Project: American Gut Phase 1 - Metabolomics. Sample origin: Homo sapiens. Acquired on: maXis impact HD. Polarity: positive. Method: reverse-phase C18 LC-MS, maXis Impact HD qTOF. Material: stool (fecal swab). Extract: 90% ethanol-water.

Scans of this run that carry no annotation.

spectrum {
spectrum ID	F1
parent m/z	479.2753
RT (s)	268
# m/z	rel_int
146.062	19
255.097	63
286.219	34
330.205	19
347.231	36
418.256	91
419.265	37
462.245	55
463.265	21
479.274	100
}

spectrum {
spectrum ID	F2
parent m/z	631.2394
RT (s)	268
# m/z	rel_int
89.060	9
133.088	16
165.098	12
171.137	18
199.088	12
202.087	10
241.098	18
345.145	100
575.372	14
613.220	10
}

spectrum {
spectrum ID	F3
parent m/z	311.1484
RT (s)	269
# m/z	rel_int
107.087	10
117.080	10
228.091	10
229.201	14
233.075	10
245.155	9
293.139	12
297.137	9
309.132	24
311.148	100
}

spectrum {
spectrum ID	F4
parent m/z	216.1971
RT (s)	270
# m/z	rel_int
77.003	8
81.072	6
152.148	7
156.179	15
174.139	5
174.185	100
175.184	7
216.195	98
}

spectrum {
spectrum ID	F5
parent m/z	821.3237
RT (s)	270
# m/z	rel_int
131.080	11
133.088	10
193.048	11
237.076	14
299.136	27
417.249	12
453.341	17
513.294	11
597.396	12
821.321	100
}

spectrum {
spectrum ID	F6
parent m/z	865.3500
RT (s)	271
# m/z	rel_int
141.094	6
157.103	7
208.899	5
217.168	6
273.156	6
343.170	7
369.125	6
862.402	12
863.428	7
865.348	100
}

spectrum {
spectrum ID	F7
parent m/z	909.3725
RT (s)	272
# m/z	rel_int
287.153	7
386.099	7
469.857	6
502.237	7
613.265	7
729.246	7
882.077	8
906.416	8
907.483	8
909.372	100
}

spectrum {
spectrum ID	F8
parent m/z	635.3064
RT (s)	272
# m/z	rel_int
133.085	8
133.103	11
180.100	14
303.168	9
343.122	8
345.144	100
346.146	14
510.225	15
633.333	14
635.310	15
}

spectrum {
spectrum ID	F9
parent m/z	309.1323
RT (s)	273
# m/z	rel_int
108.091	12
121.028	9
121.105	8
189.065	8
212.176	8
230.145	9
238.015	8
249.113	19
270.139	10
309.134	100
}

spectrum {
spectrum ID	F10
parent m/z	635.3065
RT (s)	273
# m/z	rel_int
89.064	8
180.102	14
250.136	7
303.172	6
329.169	7
345.145	100
346.148	30
450.206	7
510.223	23
635.305	19
}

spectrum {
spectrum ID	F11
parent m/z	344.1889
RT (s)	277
# m/z	rel_int
95.090	12
97.010	13
209.138	43
223.166	24
239.146	40
240.149	13
280.182	13
297.149	23
327.162	20
344.189	100
}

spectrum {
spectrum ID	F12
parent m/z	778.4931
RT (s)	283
# m/z	rel_int
189.164	6
310.181	10
324.204	3
325.203	3
370.205	100
371.208	23
372.214	5
453.338	25
454.345	5
647.380	4
}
